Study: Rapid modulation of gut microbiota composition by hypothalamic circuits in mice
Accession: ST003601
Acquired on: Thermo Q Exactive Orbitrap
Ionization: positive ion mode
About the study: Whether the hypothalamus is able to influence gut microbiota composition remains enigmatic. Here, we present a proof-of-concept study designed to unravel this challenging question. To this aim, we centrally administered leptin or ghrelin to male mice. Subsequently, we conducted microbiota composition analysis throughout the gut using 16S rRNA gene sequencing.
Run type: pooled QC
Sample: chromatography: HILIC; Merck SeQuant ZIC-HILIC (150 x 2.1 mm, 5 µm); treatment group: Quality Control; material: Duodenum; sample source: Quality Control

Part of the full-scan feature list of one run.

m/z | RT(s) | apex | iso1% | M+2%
288.2278 | 1058 | 6.1e5 | 16 | -
243.1086 | 1058 | 5.1e5 | - | -
270.1194 | 1058 | 4.1e5 | 11 | -
144.6177 | 1058 | 2.1e5 | - | -
260.1715 | 1058 | 1.9e5 | - | -
218.1497 | 1058 | 1.4e5 | - | -
301.1867 | 1058 | 1.3e5 | - | -
90.0942 | 1058 | 5.3e4 | - | -
95.0566 | 1058 | 3.9e4 | - | -
112.0393 | 1058 | 3.5e4 | - | -
158.1539 | 1058 | 3.3e4 | - | -
347.2033 | 1062 | 1.4e5 | - | -
213.6391 | 1062 | 1.4e5 | - | -
153.1135 | 1062 | 4.1e4 | - | -
213.0981 | 1065 | 1.7e6 | 8 | -
292.1012 | 1065 | 9.8e4 | - | -
235.0800 | 1065 | 9.2e4 | - | -
336.2441 | 1065 | 4.4e4 | - | -
303.1772 | 1065 | 4.4e4 | - | -
104.0706 | 1068 | 1.4e6 | - | -
150.0583 | 1068 | 1.3e6 | - | -
289.1867 | 1068 | 4.1e5 | - | -
265.0904 | 1068 | 1.0e5 | - | -
333.1875 | 1068 | 9.2e4 | - | -
184.1080 | 1068 | 5.6e4 | - | -
331.1972 | 1074 | 1.6e5 | - | -
513.3086 | 1074 | 1.5e5 | 66 | -
138.1025 | 1074 | 5.7e4 | - | -
123.0993 | 1074 | 4.4e4 | - | -
186.1237 | 1074 | 3.5e4 | - | -
92.0369 | 1074 | 3.4e4 | - | -
83.0581 | 1078 | 3.4e5 | - | -
118.0661 | 1078 | 3.1e5 | - | -
167.1178 | 1078 | 1.5e5 | - | -
229.1544 | 1078 | 1.1e5 | - | -
196.0968 | 1078 | 8.8e4 | - | -
129.0740 | 1078 | 8.0e4 | - | -
173.1647 | 1078 | 5.7e4 | - | -
114.1276 | 1078 | 5.4e4 | - | -
138.0549 | 1078 | 5.1e4 | - | -
154.0862 | 1078 | 4.5e4 | - | -
181.0971 | 1078 | 3.9e4 | - | -
87.0440 | 1078 | 3.9e4 | - | -
162.0583 | 1078 | 3.9e4 | - | -
166.0724 | 1078 | 3.8e4 | - | -
197.1283 | 1078 | 3.7e4 | - | -
72.0809 | 1081 | 5.8e5 | - | -
302.2433 | 1081 | 3.4e5 | - | -
319.1971 | 1081 | 1.9e5 | - | -
132.1071 | 1081 | 9.0e4 | - | -
154.0610 | 1081 | 3.3e4 | - | -
287.2437 | 1084 | 9.5e4 | - | -
349.2077 | 1087 | 4.0e5 | - | -
298.1481 | 1087 | 1.1e5 | - | -
275.1709 | 1087 | 1.1e5 | - | -
170.1651 | 1091 | 8.1e5 | 9 | -
232.1402 | 1091 | 4.7e5 | - | -
291.1846 | 1091 | 2.2e5 | - | -
199.1428 | 1091 | 1.4e5 | - | -
371.1893 | 1091 | 7.3e4 | - | -
172.1079 | 1091 | 5.5e4 | - | -
250.1217 | 1091 | 5.4e4 | - | -
115.0726 | 1091 | 5.2e4 | - | -
247.1010 | 1091 | 4.4e4 | - | -
305.1816 | 1094 | 2.3e5 | - | -
202.1914 | 1094 | 1.1e5 | - | -
347.2031 | 1094 | 8.9e4 | - | -
332.1924 | 1094 | 6.4e4 | - | -
345.2129 | 1094 | 4.8e4 | - | -
345.0775 | 1094 | 4.5e4 | - | -
176.1029 | 1094 | 4.0e4 | - | -
432.2797 | 1094 | 3.8e4 | - | -
218.1498 | 1097 | 1.8e6 | 11 | -
240.1315 | 1097 | 2.1e5 | - | -
208.1191 | 1097 | 4.8e4 | - | -
213.1232 | 1097 | 4.1e4 | - | -
170.1175 | 1097 | 4.1e4 | - | -
72.0809 | 1100 | 5.2e5 | - | -
526.3608 | 1100 | 4.3e4 | - | -
138.0428 | 1100 | 3.6e4 | - | -
289.1615 | 1103 | 3.1e5 | - | -
363.1980 | 1103 | 6.8e4 | - | -
270.1421 | 1107 | 3.0e5 | - | -
303.1772 | 1107 | 2.4e5 | - | -
572.2419 | 1107 | 8.4e4 | - | -
161.1284 | 1110 | 1.3e6 | 6 | -
144.1019 | 1110 | 2.6e5 | - | -
139.0978 | 1110 | 2.3e5 | - | -
169.1426 | 1110 | 5.5e4 | - | -
204.1342 | 1113 | 3.6e5 | - | -
319.1722 | 1113 | 7.3e4 | - | -
262.1507 | 1116 | 1.7e6 | 9 | -
246.1558 | 1116 | 6.8e5 | - | -
114.0628 | 1116 | 3.3e5 | - | -
284.1326 | 1116 | 1.6e5 | - | -
83.0809 | 1116 | 1.4e5 | - | -
114.0993 | 1116 | 1.2e5 | - | -
346.2079 | 1116 | 5.9e4 | - | -
122.0711 | 1116 | 4.9e4 | - | -
226.1548 | 1116 | 4.1e4 | - | -
83.0802 | 1119 | 1.1e5 | - | -
341.1560 | 1119 | 6.9e4 | - | -
189.1022 | 1119 | 4.0e4 | - | -
97.0635 | 1119 | 3.6e4 | - | -
261.1554 | 1123 | 2.3e5 | - | -
283.1372 | 1123 | 4.9e4 | - | -
218.1498 | 1126 | 5.6e5 | - | -
206.1518 | 1126 | 3.8e5 | 17 | -
275.1709 | 1126 | 2.9e5 | - | -
121.0840 | 1126 | 5.5e4 | - | -
318.1766 | 1126 | 4.7e4 | - | -
186.1236 | 1126 | 4.5e4 | - | -
314.1455 | 1126 | 4.2e4 | - | -
351.2432 | 1126 | 3.2e4 | - | -
175.1440 | 1129 | 1.2e5 | - | -
526.3614 | 1129 | 6.2e4 | - | -
629.2630 | 1129 | 4.4e4 | - | -
441.3400 | 1129 | 3.3e4 | - | -
291.1659 | 1132 | 6.4e4 | - | -
234.1446 | 1135 | 7.8e5 | - | -
256.1264 | 1135 | 1.5e5 | - | -
199.9172 | 1135 | 3.3e4 | - | -
110.0600 | 1139 | 1.3e5 | - | -
130.1338 | 1139 | 1.2e5 | - | -
226.9360 | 1139 | 4.0e4 | - | -
131.1204 | 1139 | 3.4e4 | - | -
114.0334 | 1142 | 1.1e5 | - | -
610.5402 | 1142 | 1.0e5 | - | -
186.9809 | 1142 | 7.8e4 | - | -
201.9756 | 1142 | 5.1e4 | - | -
123.0995 | 1142 | 4.5e4 | - | -
406.2946 | 1142 | 3.9e4 | - | -
150.0583 | 1145 | 1.2e6 | - | -
141.1134 | 1145 | 5.7e5 | - | -
156.1495 | 1145 | 1.7e5 | - | -
69.0449 | 1145 | 1.7e5 | - | -
634.5403 | 1145 | 1.3e5 | - | -
156.1383 | 1145 | 8.2e4 | - | -
153.1021 | 1145 | 6.3e4 | - | -
396.3104 | 1145 | 5.1e4 | - | -
200.9965 | 1145 | 3.5e4 | - | -
145.0971 | 1145 | 3.5e4 | - | -
156.1131 | 1148 | 5.5e4 | - | -
214.2527 | 1148 | 3.3e4 | - | -
200.1393 | 1148 | 3.3e4 | - | -
109.0761 | 1151 | 1.1e5 | - | -
127.0994 | 1151 | 3.2e4 | - | -
395.7153 | 1155 | 7.9e4 | - | -
114.0348 | 1155 | 6.7e4 | - | -
138.0429 | 1155 | 3.8e4 | - | -
190.9791 | 1158 | 4.0e4 | - | -
117.1385 | 1161 | 5.0e4 | - | -
121.9744 | 1167 | 4.2e4 | - | -
171.1491 | 1171 | 4.0e5 | - | -
110.0600 | 1174 | 1.2e5 | - | -
161.1647 | 1174 | 1.0e5 | - | -
238.0991 | 1174 | 6.3e4 | - | -
204.1342 | 1174 | 5.9e4 | - | -
142.9385 | 1174 | 5.4e4 | - | -
83.0577 | 1177 | 3.4e5 | - | -
114.0623 | 1177 | 3.0e5 | - | -
150.0583 | 1180 | 1.0e6 | - | -
635.5428 | 1180 | 5.4e4 | - | -
662.5706 | 1180 | 4.6e4 | - | -
83.0399 | 1187 | 1.3e5 | - | -
131.1291 | 1190 | 1.6e6 | 6 | -
114.0625 | 1190 | 3.3e5 | - | -
277.9216 | 1190 | 3.5e4 | - | -
144.9821 | 1193 | 1.3e6 | - | -
88.0757 | 1193 | 1.0e6 | - | -
148.9934 | 1193 | 2.8e5 | - | -
113.0902 | 1193 | 2.5e5 | - | -
192.9444 | 1193 | 1.9e5 | - | -
240.9435 | 1193 | 4.4e4 | - | -
82.9449 | 1193 | 4.1e4 | - | -
156.1019 | 1193 | 3.9e4 | - | -
230.2113 | 1193 | 3.5e4 | - | -
83.0810 | 1196 | 1.3e5 | - | -
110.0599 | 1196 | 1.2e5 | - | -
165.9254 | 1196 | 8.4e4 | - | -
112.0822 | 1196 | 6.2e4 | - | -
107.9668 | 1199 | 8.9e5 | - | -
123.9408 | 1199 | 2.0e5 | - | -
113.0840 | 1199 | 1.7e5 | - | -
142.9480 | 1199 | 9.5e4 | - | -
136.0869 | 1199 | 9.2e4 | - | -
134.0690 | 1199 | 7.9e4 | - | -
227.9255 | 1199 | 4.1e4 | - | -
90.0942 | 1199 | 3.5e4 | - | -
172.0967 | 1199 | 3.3e4 | - | -
124.1000 | 1203 | 9.0e5 | - | -
86.0964 | 1203 | 5.8e5 | - | -
94.0620 | 1203 | 5.1e5 | - | -
61.0399 | 1203 | 5.0e5 | - | -
156.0720 | 1203 | 4.1e5 | - | -
91.0520 | 1203 | 1.5e5 | - | -
83.0405 | 1203 | 1.2e5 | - | -
74.0713 | 1203 | 1.1e5 | - | -
114.0343 | 1203 | 1.1e5 | - | -
79.0431 | 1203 | 9.7e4 | - | -
